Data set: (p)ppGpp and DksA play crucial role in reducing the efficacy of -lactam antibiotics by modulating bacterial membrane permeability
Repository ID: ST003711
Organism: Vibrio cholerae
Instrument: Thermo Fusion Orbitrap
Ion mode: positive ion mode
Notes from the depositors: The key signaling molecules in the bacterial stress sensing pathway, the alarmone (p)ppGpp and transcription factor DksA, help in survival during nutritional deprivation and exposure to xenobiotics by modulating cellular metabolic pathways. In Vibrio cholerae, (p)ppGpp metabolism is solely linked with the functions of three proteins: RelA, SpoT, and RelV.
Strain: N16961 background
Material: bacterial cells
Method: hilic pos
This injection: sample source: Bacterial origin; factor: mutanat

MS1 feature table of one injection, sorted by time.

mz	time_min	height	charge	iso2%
177.0071	17.88	1.6e4	-	-
348.3110	17.88	5.1e3	-	-
123.1169	17.88	4.8e3	-	-
546.6533	17.88	4.8e3	-	-
386.6939	17.88	4.7e3	-	-
282.8397	17.88	4.5e3	-	-
284.8053	17.88	4.5e3	-	-
102.0551	17.91	6.1e3	-	-
269.2476	17.91	5.9e3	-	-
306.2720	17.91	4.5e3	-	-
195.1226	17.93	9.5e3	-	-
486.5533	17.93	5.7e3	-	-
84.0445	17.93	5.4e3	-	-
253.1799	17.93	5.3e3	-	-
149.0234	17.96	4.6e4	-	-
483.0760	17.96	1.7e4	-	-
73.0649	17.96	7.2e3	-	-
243.2319	17.96	5.3e3	-	-
274.2741	17.96	5.1e3	-	-
107.0857	17.99	4.6e3	-	-
129.0911	18.02	5.5e3	-	-
97.1013	18.02	4.7e3	-	-
274.2459	18.02	4.6e3	-	-
320.8402	18.05	4.9e3	-	-
188.1281	18.05	4.8e3	-	-
201.1486	18.05	4.7e3	-	-
140.1152	18.08	1.1e4	-	-
89.0598	18.08	9.2e3	-	-
195.1226	18.08	8.0e3	-	-
219.1744	18.11	7.3e3	-	-
138.9195	18.11	6.5e3	-	-
160.0455	18.11	5.6e3	-	-
572.6775	18.11	4.7e3	-	-
171.1016	18.14	4.8e3	-	-
79.0214	18.17	3.3e4	-	-
570.6798	18.17	4.8e3	-	-
465.1424	18.20	5.8e4	1	9
484.0762	18.20	5.7e3	-	-
225.1850	18.20	5.1e3	-	-
384.7531	18.20	4.5e3	-	-
